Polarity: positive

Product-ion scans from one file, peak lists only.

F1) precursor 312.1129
# m/z,relative abundance
56.0502,0.075
56.9653,0.025
70.0657,0.382
72.0812,0.252
82.0543,0.039
83.0611,0.075
84.0450,1.000
84.0816,0.471
86.0972,0.151
89.0605,0.045
95.0610,0.224
97.0292,0.074
100.9921,0.032
102.0557,0.041
110.0718,0.306
119.0731,0.072
124.0874,0.068
128.9870,0.041
129.1031,0.076
130.0507,0.449
131.0546,0.029
134.0971,0.455
135.1003,0.037
136.0654,0.111
140.0026,0.108
152.0576,0.142
156.0777,0.070
167.9981,0.230

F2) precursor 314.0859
# m/z,relative abundance
56.0502,0.075
56.9653,0.025
70.0657,0.382
72.0812,0.252
82.0543,0.039
83.0611,0.075
84.0450,1.000
84.0816,0.471
86.0972,0.151
89.0605,0.045
95.0610,0.224
97.0292,0.074
100.9921,0.032
102.0557,0.041
110.0718,0.306
119.0731,0.072
124.0874,0.068
128.9870,0.041
129.1031,0.076
130.0507,0.449
131.0546,0.029
134.0971,0.455
135.1003,0.037
136.0654,0.111
140.0026,0.108
152.0576,0.142
156.0777,0.070
167.9981,0.230

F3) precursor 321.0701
# m/z,relative abundance
56.0502,0.075
70.0657,0.382
82.0543,0.039
83.0611,0.075
84.0450,1.000
84.0816,0.471
86.0972,0.151
89.0605,0.045
102.1282,0.022
110.0718,0.306
119.0731,0.072
121.9919,0.020
129.1031,0.062
130.0507,0.449
131.0546,0.029
140.0026,0.108
152.0576,0.142
167.9981,0.230

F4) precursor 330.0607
# m/z,relative abundance
56.0502,0.038
70.0657,0.382
72.0812,0.252
82.0543,0.039
83.0611,0.075
84.0450,1.000
84.0816,0.471
85.0311,0.068
86.0972,0.151
89.0605,0.045
95.0610,0.224
97.0292,0.074
100.9921,0.032
102.0557,0.041
110.0718,0.306
119.0731,0.072
124.0874,0.068
128.9870,0.041
129.1031,0.076
130.0507,0.449
131.0546,0.029
134.0971,0.455
135.1003,0.037
136.0654,0.111
140.0026,0.108
152.0576,0.142
156.0777,0.070
167.9981,0.230

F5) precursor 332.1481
# m/z,relative abundance
56.0502,0.075
68.0506,0.053
70.0657,0.382
72.0812,0.252
82.0543,0.039
83.0611,0.075
84.0450,1.000
84.0816,0.471
84.9604,0.234
85.0311,0.068
86.0972,0.151
89.0605,0.045
95.0610,0.224
97.0292,0.074
100.9921,0.032
102.0557,0.041
110.0718,0.306
119.0498,0.080
124.0874,0.068
128.9870,0.041
129.1031,0.077
130.0507,0.449
134.0971,0.455
135.1003,0.037
136.0654,0.111
152.0576,0.142
156.0777,0.070
167.9981,0.230

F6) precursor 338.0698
# m/z,relative abundance
56.0502,0.075
70.0657,0.382
72.0812,0.252
82.0543,0.039
83.0611,0.075
84.0450,1.000
84.0816,0.471
84.9604,0.234
86.0972,0.151
89.0605,0.045
95.0610,0.224
97.0292,0.074
100.9921,0.032
102.0557,0.041
110.0718,0.306
119.0731,0.072
124.0874,0.068
128.9870,0.041
129.1031,0.062
130.0507,0.449
131.0546,0.029
134.0971,0.455
135.1003,0.037
136.0654,0.111
140.0026,0.108
152.0576,0.142
156.0777,0.070
167.9981,0.230

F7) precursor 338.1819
# m/z,relative abundance
56.0502,0.075
56.9653,0.025
70.0657,0.382
72.0812,0.252
82.0543,0.039
83.0611,0.075
84.0450,1.000
84.0816,0.471
86.0972,0.151
89.0605,0.045
95.0610,0.224
97.0292,0.074
100.9921,0.032
102.0557,0.041
110.0718,0.306
119.0731,0.072
124.0874,0.068
128.9870,0.041
129.1031,0.076
130.0507,0.449
131.0546,0.029
134.0971,0.455
135.1003,0.037
136.0654,0.111
140.0026,0.108
152.0576,0.142
156.0777,0.070
167.9981,0.230

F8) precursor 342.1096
# m/z,relative abundance
56.0502,0.075
68.0506,0.023
70.0657,0.382
72.0812,0.252
82.0543,0.039
83.0611,0.075
84.0450,1.000
84.0816,0.471
84.9604,0.234
86.0972,0.151
89.0605,0.045
95.0610,0.224
102.0557,0.041
102.1282,0.022
110.0718,0.306
119.0498,0.080
121.9919,0.020
124.0874,0.068
129.1031,0.062
130.0507,0.449
131.0546,0.029
134.0971,0.455
135.1003,0.037
136.0654,0.111
140.0026,0.108
152.0576,0.142
156.0777,0.070
167.9981,0.230

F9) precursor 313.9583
# m/z,relative abundance
66.0198,0.063
68.9829,0.153
70.0659,0.067
84.0814,0.286
84.9603,1.000
110.0718,0.031
155.9019,0.163
185.9127,0.070
203.9052,0.024
229.9059,0.126

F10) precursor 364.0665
# m/z,relative abundance
56.0502,0.075
56.9653,0.025
68.0506,0.023
70.0657,0.382
72.0812,0.252
82.0543,0.039
83.0611,0.075
84.0450,1.000
84.0816,0.471
89.0605,0.045
95.0610,0.224
97.0292,0.074
100.9921,0.032
102.0557,0.041
102.1282,0.022
110.0718,0.306
119.0731,0.072
124.0874,0.068
128.9870,0.041
129.1031,0.076
130.0507,0.449
131.0546,0.029
134.0971,0.455
135.1003,0.037
140.0026,0.108
152.0576,0.142
156.0777,0.070
167.9981,0.230

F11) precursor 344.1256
# m/z,relative abundance
56.0502,0.051
68.0506,0.036
70.0657,0.260
72.0812,0.171
82.0543,0.027
83.0611,0.051
84.0450,1.000
84.9604,0.159
85.0311,0.046
86.0972,0.102
89.0605,0.031
95.0610,0.152
97.0292,0.050
102.0557,0.028
110.0718,0.208
112.0516,0.024
119.0498,0.055
124.0874,0.046
128.9870,0.028
129.1031,0.052
130.0507,0.305
134.0971,0.309
135.1003,0.025
136.0654,0.076
140.0026,0.073
152.0576,0.096
156.0777,0.047
167.9981,0.156

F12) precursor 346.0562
# m/z,relative abundance
56.0502,0.038
56.9653,0.025
70.0657,0.382
72.0812,0.252
82.0543,0.039
83.0611,0.075
84.0450,1.000
84.0816,0.471
85.0463,0.027
86.0972,0.151
89.0605,0.045
95.0610,0.224
97.0292,0.074
100.9921,0.032
102.0557,0.041
110.0718,0.306
119.0731,0.072
124.0874,0.068
128.9870,0.041
129.1031,0.074
130.0507,0.449
131.0546,0.029
134.0971,0.455
135.1003,0.037
140.0026,0.108
152.0576,0.142
156.0777,0.070
167.9981,0.230
